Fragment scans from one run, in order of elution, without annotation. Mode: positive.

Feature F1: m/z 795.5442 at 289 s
#Mass | norm. int.
795.5436 | 999
791.5906 | 9

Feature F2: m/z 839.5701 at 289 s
#Mass | norm. int.
839.5696 | 999
835.6188 | 12
836.6160 | 8
837.5450 | 6

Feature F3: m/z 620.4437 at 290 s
#Mass | norm. int.
620.4431 | 999
540.0074 | 32

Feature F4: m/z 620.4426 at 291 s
#Mass | norm. int.
620.4426 | 999
540.0060 | 20

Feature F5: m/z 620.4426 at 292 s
#Mass | norm. int.
620.4427 | 999
540.0037 | 23

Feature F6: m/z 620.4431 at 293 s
#Mass | norm. int.
620.4427 | 999
540.0034 | 24

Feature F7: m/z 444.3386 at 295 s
#Mass | norm. int.
444.3387 | 999
389.1700 | 80
315.0969 | 34
259.0317 | 21

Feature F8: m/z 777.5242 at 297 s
#Mass | norm. int.
445.2333 | 999
355.2813 | 856
446.2365 | 223
356.2864 | 186
447.2375 | 51
357.2894 | 30
389.1701 | 30

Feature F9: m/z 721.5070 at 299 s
#Mass | norm. int.
721.5079 | 999
719.5057 | 14
718.5632 | 9
719.4421 | 9
133.0825 | 8
355.2857 | 5

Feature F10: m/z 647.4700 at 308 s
#Mass | norm. int.
647.4711 | 999
337.1056 | 240
645.4467 | 61
644.4276 | 43
645.3936 | 32
338.1108 | 25
644.9691 | 24
218.1161 | 19
124.0795 | 17
405.2609 | 15
395.3707 | 13
133.0833 | 12
163.0990 | 12
253.0839 | 11
324.1590 | 11
458.3442 | 11
644.5173 | 11
277.8187 | 11
102.0636 | 10
471.3918 | 10
645.9120 | 10
402.7457 | 10
607.0503 | 10
407.3106 | 9
514.4821 | 9
643.3799 | 9
645.7179 | 9
215.1386 | 9
275.1297 | 9
402.2133 | 9
531.4014 | 9
552.3640 | 9
204.0854 | 9
351.2154 | 9
509.3081 | 9
644.7257 | 9

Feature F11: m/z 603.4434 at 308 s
#Mass | norm. int.
603.4434 | 999
601.4279 | 66
600.4043 | 32
133.0810 | 30
600.4338 | 27
601.3738 | 23
600.9290 | 19
365.1393 | 17
137.1366 | 15
366.1355 | 14
583.3929 | 14
425.3853 | 13
163.1485 | 13
367.8893 | 13
235.0243 | 12
507.3444 | 12
575.3724 | 12
165.0903 | 12
356.1928 | 12
562.8975 | 12
151.0853 | 12
403.3024 | 11
600.2597 | 11
193.1603 | 11
323.1486 | 11
414.2121 | 11
545.3809 | 11
182.1143 | 10
407.3468 | 10
291.2001 | 10
459.2362 | 10
444.3715 | 9
470.2917 | 9
141.1311 | 9
255.2044 | 9
271.1142 | 9

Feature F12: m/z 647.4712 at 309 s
#Mass | norm. int.
647.4694 | 999
337.1063 | 173
645.4476 | 50
338.1054 | 36
644.4417 | 29
177.1037 | 17
645.6154 | 16
195.1002 | 15
333.1297 | 14
191.1349 | 12
459.3355 | 12
645.3096 | 12
439.3631 | 12
173.0742 | 11
430.1559 | 10
457.3256 | 10
645.0155 | 10
645.8693 | 10
222.1346 | 10
477.3093 | 10
267.1662 | 9
622.3804 | 9
97.0949 | 9
429.2727 | 9
449.2406 | 9
451.1852 | 9
645.3615 | 9
321.1730 | 8
445.3192 | 8
517.3475 | 8
269.1877 | 8
318.2159 | 8
645.8204 | 8
114.0618 | 8
115.0705 | 8
303.1682 | 8

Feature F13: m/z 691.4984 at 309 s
#Mass | norm. int.
691.4966 | 999
688.4664 | 61
510.4116 | 57
689.4299 | 43
133.0819 | 30
111.0724 | 29
528.4360 | 28
398.2675 | 27
124.0752 | 26
89.0553 | 22
356.1638 | 21
219.7878 | 20
688.3996 | 19
365.2392 | 17
570.1667 | 17
372.2301 | 16
248.2383 | 16
568.1241 | 16
314.1676 | 15
349.2710 | 15
596.3571 | 15
511.4258 | 14
639.3704 | 14
144.0703 | 14
689.9380 | 14
156.0986 | 13
348.9871 | 13
513.4468 | 13
251.2382 | 13
335.2609 | 13
339.1507 | 13
494.3279 | 13
507.2591 | 13
507.3393 | 13
87.0411 | 12
136.0741 | 12

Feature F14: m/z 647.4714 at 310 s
#Mass | norm. int.
647.4709 | 999
337.1058 | 235
645.4480 | 34
644.4414 | 29
221.1167 | 14
338.1058 | 12
439.3602 | 12
645.5154 | 12
133.0805 | 11
645.8974 | 11
195.0941 | 11
628.4658 | 11
638.3944 | 11
155.0962 | 10
189.1155 | 10
277.2187 | 10
617.4544 | 10
337.2064 | 10
348.1851 | 10
358.1697 | 10
328.2138 | 9
627.4889 | 9
179.1255 | 9
233.7834 | 9
200.1185 | 9
450.3654 | 9
266.9912 | 8
346.1404 | 8
463.1900 | 8
467.3586 | 8
588.3196 | 8
244.1515 | 8
318.2945 | 8
338.1466 | 8
250.1562 | 8
292.0962 | 8

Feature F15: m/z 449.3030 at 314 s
#Mass | norm. int.
449.3047 | 999
369.2970 | 230
370.3000 | 81
413.3456 | 71
239.1481 | 63
447.2915 | 54
89.0537 | 43
411.3246 | 37
431.3472 | 33
395.2171 | 28
221.1374 | 27
411.3680 | 26
429.3252 | 26
435.3384 | 24
301.2558 | 23
415.3282 | 23
81.0602 | 22
295.2188 | 22
193.1850 | 21
331.3235 | 21
375.3014 | 21
430.3377 | 21
256.1809 | 20
371.3141 | 20
175.1118 | 19
387.3345 | 19
145.0884 | 18
400.8587 | 18
446.3967 | 18
131.0804 | 18
193.1561 | 18
369.2422 | 18
383.3689 | 18
430.3911 | 18
181.1138 | 17
240.1609 | 17

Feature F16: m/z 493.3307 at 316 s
#Mass | norm. int.
493.3287 | 999
491.3660 | 76
449.3163 | 69
490.8699 | 57
277.2188 | 54
491.3044 | 53
476.3912 | 39
414.3286 | 38
490.3190 | 37
491.2313 | 37
183.1628 | 36
413.3196 | 36
377.2617 | 35
189.0222 | 33
433.3535 | 33
187.1587 | 33
450.3241 | 33
171.1216 | 28
207.1699 | 28
105.0296 | 27
109.0985 | 27
377.3209 | 26
206.0311 | 26
311.6897 | 26
195.0937 | 25
295.2276 | 25
143.1039 | 24
474.2535 | 24
201.1666 | 23
411.3421 | 23
147.0969 | 22
191.1240 | 22
454.3423 | 22
205.1603 | 21
261.1463 | 21
333.2866 | 21

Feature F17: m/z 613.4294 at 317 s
#Mass | norm. int.
613.4288 | 999
611.4018 | 112
281.2406 | 65
610.4066 | 64
441.3289 | 54
133.0840 | 51
467.2999 | 48
405.3477 | 47
387.2490 | 44
146.0927 | 43
117.0872 | 42
315.2358 | 41
517.2931 | 41
137.1213 | 39
307.1325 | 39
87.0413 | 38
223.0578 | 38
265.1667 | 38
423.3252 | 38
597.4622 | 38
99.1134 | 36
113.1155 | 36
210.1117 | 36
263.2317 | 36
610.9216 | 36
172.1198 | 34
177.0737 | 34
337.1030 | 34
413.1954 | 34
611.2853 | 34
178.1050 | 33
610.0187 | 33
212.8061 | 32
558.4261 | 32
575.4359 | 32
144.0735 | 31

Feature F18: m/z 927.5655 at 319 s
#Mass | norm. int.
927.5624 | 999
133.0838 | 136
177.1090 | 89
925.8232 | 74
911.0591 | 65
89.0551 | 62
254.1376 | 57
883.0399 | 57
601.3034 | 51
422.3255 | 50
351.2182 | 48
894.2864 | 47
923.6345 | 46
188.1022 | 41
925.5704 | 40
243.1513 | 38
884.0392 | 38
358.2697 | 37
146.0945 | 36
385.3670 | 36
253.2904 | 33
479.3339 | 33
883.2875 | 33
457.3917 | 33
917.0216 | 33
902.5583 | 32

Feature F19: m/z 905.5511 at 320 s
#Mass | norm. int.
905.5480 | 999
903.8066 | 117
903.6030 | 72
902.6046 | 66
89.0536 | 65
903.5457 | 54
144.0718 | 48
133.0844 | 47
232.1352 | 47
901.6131 | 43
243.1502 | 42
166.0849 | 39
601.3124 | 37
254.1411 | 37
177.1077 | 35
901.5519 | 35
903.0787 | 34
124.0780 | 33
457.3567 | 32
903.0278 | 32
507.2797 | 32
903.3257 | 31
353.2176 | 29
276.1544 | 28
429.3038 | 28
389.0005 | 27
177.1255 | 26
168.1113 | 26
901.4454 | 26

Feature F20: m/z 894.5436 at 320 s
#Mass | norm. int.
894.5423 | 999
133.0843 | 133
177.1131 | 73
891.5490 | 68
892.7936 | 66
89.0554 | 58
221.1405 | 53
146.0895 | 51
884.0521 | 46
892.5092 | 43
117.0901 | 36
203.1246 | 35
339.1963 | 32
370.2124 | 31
385.3644 | 31
617.4246 | 31
890.5665 | 31
232.1260 | 30
781.2333 | 29
199.1263 | 26
890.5240 | 26
311.2416 | 26
868.9914 | 26

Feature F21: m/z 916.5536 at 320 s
#Mass | norm. int.
916.5596 | 999
601.3047 | 260
133.0819 | 95
914.5319 | 90
914.8120 | 84
913.5474 | 80
872.5349 | 64
358.2630 | 60
155.0978 | 57
265.1638 | 52
523.2550 | 48
905.2711 | 46
125.1304 | 45
874.4587 | 44
883.0168 | 44
521.3174 | 42
912.5929 | 41
913.4364 | 41
227.1151 | 40
334.9358 | 40
483.2964 | 40
602.3125 | 40
759.4236 | 40
904.7656 | 40
419.2090 | 39
527.6605 | 38
883.5307 | 38

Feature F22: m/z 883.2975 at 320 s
#Mass | norm. int.
883.2867 | 999
133.0814 | 192
881.7960 | 122
881.5690 | 120
144.0735 | 94
177.1097 | 83
232.1254 | 66
210.1167 | 63
146.0953 | 62
289.1622 | 58
161.1167 | 55
880.5134 | 54
157.0820 | 53
159.0989 | 43
378.0031 | 43
880.5833 | 43
423.3022 | 42
87.0401 | 41
89.0568 | 41
309.1869 | 40
523.2393 | 40
797.5322 | 40
881.0690 | 40
127.1463 | 39
507.2808 | 39
806.1351 | 38

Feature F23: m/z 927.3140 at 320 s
#Mass | norm. int.
927.3098 | 999
883.2813 | 223
883.7857 | 144
89.0548 | 104
923.3940 | 103
188.1002 | 101
925.6063 | 97
883.5332 | 88
177.1099 | 72
885.2170 | 71
457.3642 | 65
925.7992 | 62
505.3570 | 59
479.3349 | 57
884.2883 | 56
923.5836 | 56
924.6547 | 56
133.0836 | 54
836.9898 | 54
881.5585 | 54
80.0436 | 53
165.0878 | 51
436.8016 | 51
738.8032 | 51
483.3391 | 50
477.0609 | 48
648.7469 | 48
881.6724 | 48
909.0224 | 48
912.5161 | 48
914.2733 | 48
915.4883 | 48
617.3142 | 47
924.0556 | 47

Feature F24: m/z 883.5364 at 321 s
#Mass | norm. int.
883.5339 | 999
881.7826 | 129
133.0827 | 126
177.1093 | 90
221.1353 | 77
881.5518 | 66
89.0546 | 65
298.1703 | 52
879.5881 | 50
166.0849 | 44
881.6213 | 41
880.5368 | 40
144.0735 | 39
727.4344 | 37
880.3724 | 37
294.8274 | 36
243.1536 | 32
879.3840 | 30
309.1871 | 29
368.2350 | 29
441.3177 | 29
499.3481 | 29
881.0577 | 27
879.3444 | 27
210.1108 | 26
212.1340 | 26
844.3993 | 26
377.2123 | 26

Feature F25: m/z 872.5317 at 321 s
#Mass | norm. int.
872.5278 | 999
871.0283 | 212
870.7880 | 117
133.0841 | 106
177.1103 | 92
166.0861 | 66
559.2979 | 66
117.0882 | 57
869.5307 | 57
870.5362 | 53
868.5949 | 53
243.1472 | 51
341.3433 | 51
870.4984 | 51
221.1398 | 49
377.2159 | 49
699.3697 | 44
353.2284 | 44
870.5869 | 44
781.2054 | 40
87.0397 | 35
847.9739 | 34
870.6755 | 34
232.1399 | 33
337.1001 | 33
864.4901 | 33
402.9640 | 32
302.6747 | 32
369.9702 | 32
516.3589 | 31

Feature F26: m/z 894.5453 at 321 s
#Mass | norm. int.
894.5442 | 999
891.5789 | 125
892.5895 | 97
221.1371 | 88
883.2945 | 74
892.8016 | 71
349.2378 | 64
892.6628 | 63
850.5133 | 58
89.0550 | 55
144.0750 | 55
179.0954 | 54
889.0466 | 47
861.5085 | 46
892.5445 | 46
327.1768 | 43
323.8647 | 39
660.3875 | 39
283.1736 | 38
393.2701 | 38
890.5233 | 36
892.0837 | 36

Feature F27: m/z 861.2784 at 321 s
#Mass | norm. int.
861.2730 | 999
857.5459 | 92
857.6066 | 84
133.0834 | 79
221.1337 | 79
858.5620 | 67
199.1201 | 62
859.5341 | 49
254.1476 | 46
552.3425 | 43
265.1572 | 42
227.1335 | 40
356.2862 | 39
705.4221 | 38
859.5876 | 37
117.0880 | 36
146.0911 | 36
255.1274 | 33
134.0834 | 32
403.2809 | 32
341.3376 | 32
607.3398 | 32
791.2561 | 31
188.1039 | 30
297.3116 | 30
523.6511 | 30
751.3303 | 30
385.3775 | 30
410.0133 | 30
177.1079 | 29
235.9532 | 29
314.2381 | 28

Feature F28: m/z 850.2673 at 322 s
#Mass | norm. int.
850.2678 | 999
847.5200 | 118
243.1519 | 60
177.1111 | 59
221.1423 | 50
265.1649 | 43
133.0826 | 42
166.0871 | 42
847.3110 | 41
102.0614 | 36
847.8098 | 36
210.1175 | 34
385.3688 | 33
87.0379 | 33
847.3850 | 32
848.4744 | 32
847.5838 | 31
159.0986 | 30
845.5884 | 30
848.5784 | 29
212.1336 | 28
828.4582 | 27
837.9095 | 27
313.2831 | 27
331.1697 | 27
847.9643 | 27
477.1663 | 25
89.0518 | 25
144.0758 | 25
288.6819 | 25
377.2122 | 25

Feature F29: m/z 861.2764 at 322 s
#Mass | norm. int.
861.2729 | 999
859.5797 | 110
177.1123 | 85
859.5090 | 85
858.5894 | 73
857.5717 | 68
336.2626 | 67
551.3179 | 60
89.0552 | 54
276.1594 | 49
277.8210 | 47
353.2151 | 47
133.0844 | 44
232.1323 | 43
547.3624 | 41
720.4171 | 41

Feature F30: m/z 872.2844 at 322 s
#Mass | norm. int.
872.2769 | 999
868.6130 | 255
559.2960 | 184
177.1109 | 163
869.5444 | 123
133.0842 | 113
221.1401 | 102
870.5438 | 75
869.6061 | 72
870.2958 | 70
210.1235 | 66
166.0819 | 62
265.1315 | 59
298.1579 | 57
861.2853 | 57
275.2020 | 55
85.0936 | 53
861.5313 | 53
393.2798 | 50
560.3082 | 50
700.4661 | 49
869.4904 | 48
380.2880 | 46
684.4031 | 45
851.5291 | 45
744.5946 | 44

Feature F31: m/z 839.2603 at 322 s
#Mass | norm. int.
839.2600 | 999
837.6032 | 86
133.0803 | 75
837.5415 | 72
177.1047 | 69
336.2581 | 63
835.5002 | 63
146.0899 | 59
97.1027 | 57
729.2383 | 53
215.1776 | 52
836.3570 | 49
835.6045 | 44
358.2615 | 42
837.7173 | 41
265.1595 | 40
333.1914 | 40
718.0804 | 40
833.4894 | 39
777.4195 | 37
794.4067 | 37
835.3568 | 37
501.3582 | 36
232.1278 | 34
337.1048 | 33

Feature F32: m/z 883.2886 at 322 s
#Mass | norm. int.
883.2820 | 999
881.5410 | 168
839.2609 | 163
839.5008 | 158
881.2993 | 114
839.7546 | 109
881.6135 | 102
839.0139 | 100
850.2457 | 87
862.8563 | 76
320.1814 | 74
402.7949 | 74
873.0391 | 74
878.4989 | 73
879.7501 | 73
443.3152 | 71
880.3862 | 71
502.3447 | 69
623.4800 | 69
373.1847 | 67
880.2390 | 67
881.4975 | 67
879.5760 | 66
880.8350 | 66
232.1273 | 64
557.4071 | 64
243.1524 | 62
429.3018 | 61

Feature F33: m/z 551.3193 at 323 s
#Mass | norm. int.
551.3194 | 999
549.3810 | 64
549.3042 | 59
477.2388 | 36
449.2447 | 31
451.2733 | 15
548.4368 | 15
133.0820 | 14
293.2102 | 12
481.3364 | 11
307.2568 | 11
89.0511 | 11
121.0732 | 11
257.1218 | 11
235.1430 | 10
262.1242 | 10
477.9873 | 10
548.3613 | 10
124.0855 | 10
397.3043 | 10
531.4095 | 10
448.6805 | 9
548.2886 | 9
548.6946 | 9
168.1071 | 9
231.1138 | 9
288.1467 | 9
393.1881 | 9
267.2364 | 8
383.2008 | 8
531.4905 | 8
177.1059 | 8
491.3019 | 8
221.1364 | 8
263.1851 | 8
409.2289 | 8

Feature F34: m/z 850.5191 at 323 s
#Mass | norm. int.
850.5197 | 999
848.0477 | 83
848.7787 | 76
847.5450 | 68
89.0546 | 49
168.1020 | 45
848.4814 | 45
427.3024 | 43
797.6332 | 42
847.3831 | 42
836.9701 | 41
837.9937 | 41
846.5156 | 41
421.2438 | 40
221.1299 | 39
463.2868 | 39
841.1899 | 39
456.0331 | 38
809.2769 | 38
839.2457 | 36
847.8381 | 35
507.0249 | 34
337.2509 | 33
848.5504 | 33
847.4481 | 33
322.2166 | 32
531.3971 | 32
834.0202 | 32
416.5110 | 30
842.2619 | 30

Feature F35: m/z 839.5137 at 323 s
#Mass | norm. int.
839.5122 | 999
837.7607 | 131
177.1114 | 104
837.5578 | 71
828.4898 | 59
686.4542 | 55
835.3115 | 52
124.0731 | 50
833.5510 | 50
243.1385 | 48
835.5682 | 45
166.0884 | 42
360.8809 | 42
825.7546 | 42
837.4467 | 42
422.2582 | 42
836.2728 | 42
836.5725 | 40
729.1121 | 39
551.3182 | 38
309.1631 | 37
835.5219 | 37
223.1705 | 36

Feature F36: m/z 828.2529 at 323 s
#Mass | norm. int.
828.2502 | 999
824.5815 | 148
825.5926 | 106
188.1035 | 89
826.5047 | 86
199.1244 | 61
166.0867 | 59
133.0829 | 56
124.0770 | 50
254.1505 | 45
808.0724 | 45
826.6649 | 45
144.0747 | 43
248.8824 | 43
826.5809 | 40
559.3027 | 39
771.4340 | 39
824.5123 | 38
826.1911 | 38
826.2773 | 35
826.4519 | 35
89.0506 | 34
817.0036 | 34
822.4999 | 31
314.7489 | 31
455.3545 | 31
515.2759 | 31

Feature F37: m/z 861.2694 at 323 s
#Mass | norm. int.
861.2717 | 999
551.3219 | 445
859.5751 | 325
857.5795 | 282
817.2368 | 279
817.7438 | 209
858.5778 | 202
817.4965 | 200
133.0850 | 173
859.5137 | 159
141.1223 | 149
797.8298 | 137
221.1397 | 135
265.1695 | 123
188.1077 | 116
329.8764 | 111
552.3126 | 111
828.5005 | 111
431.3987 | 108
839.2748 | 106
807.5826 | 103
499.3725 | 96
675.0453 | 94
553.3354 | 89
663.6776 | 89
857.5132 | 89
808.2072 | 87
549.2895 | 84
745.7125 | 84
816.9797 | 84
247.1445 | 82
697.0619 | 82

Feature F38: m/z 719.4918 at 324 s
#Mass | norm. int.
719.4943 | 999
717.4559 | 140
716.4520 | 98
717.4943 | 91
716.9606 | 77
716.5004 | 61
715.4900 | 32
186.1229 | 28
377.2985 | 27
207.1021 | 22
232.8088 | 21
365.1280 | 19
337.1013 | 18
279.8223 | 18
541.9692 | 18
212.1365 | 17
358.2724 | 17
717.5936 | 17
212.9194 | 17
463.2887 | 17
134.0867 | 16
386.3247 | 16
685.3447 | 16
144.0752 | 15
555.3563 | 15
658.1829 | 15
551.3289 | 15
268.8258 | 14
287.1679 | 14
391.0963 | 14
715.4281 | 14
711.9258 | 14
394.3699 | 13

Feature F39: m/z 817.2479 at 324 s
#Mass | norm. int.
817.2449 | 999
166.0904 | 138
815.5051 | 100
813.5146 | 86
814.5033 | 76
815.5867 | 71
813.5538 | 70
814.5749 | 65
813.4763 | 64
815.5483 | 63
337.1128 | 58
503.3704 | 56
221.1395 | 54
502.2819 | 54
365.1400 | 53
813.6564 | 52
146.0922 | 51
791.4615 | 50
131.0625 | 46
270.8982 | 46
814.9781 | 44
133.0818 | 43
627.3399 | 41
205.1234 | 40
557.3603 | 39
773.5985 | 39

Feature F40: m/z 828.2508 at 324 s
#Mass | norm. int.
828.2524 | 999
824.5699 | 360
825.5862 | 203
826.5612 | 151
825.5132 | 115
826.6550 | 115
254.1422 | 93
365.1353 | 90
377.1942 | 63
823.5430 | 62
794.9885 | 59
149.0377 | 58
117.0827 | 56
825.0134 | 56
133.0904 | 54
314.2395 | 54
797.7443 | 54
515.3517 | 51
371.2467 | 50
711.4600 | 50
818.5592 | 49
163.1489 | 47
422.9431 | 46
257.0752 | 45
259.1628 | 45
321.2402 | 45
519.3226 | 45

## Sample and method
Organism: Homo sapiens
Instrument: maXis
Run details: clinical group: healthy; material: skin
Study: DrugMetabolism
Tags: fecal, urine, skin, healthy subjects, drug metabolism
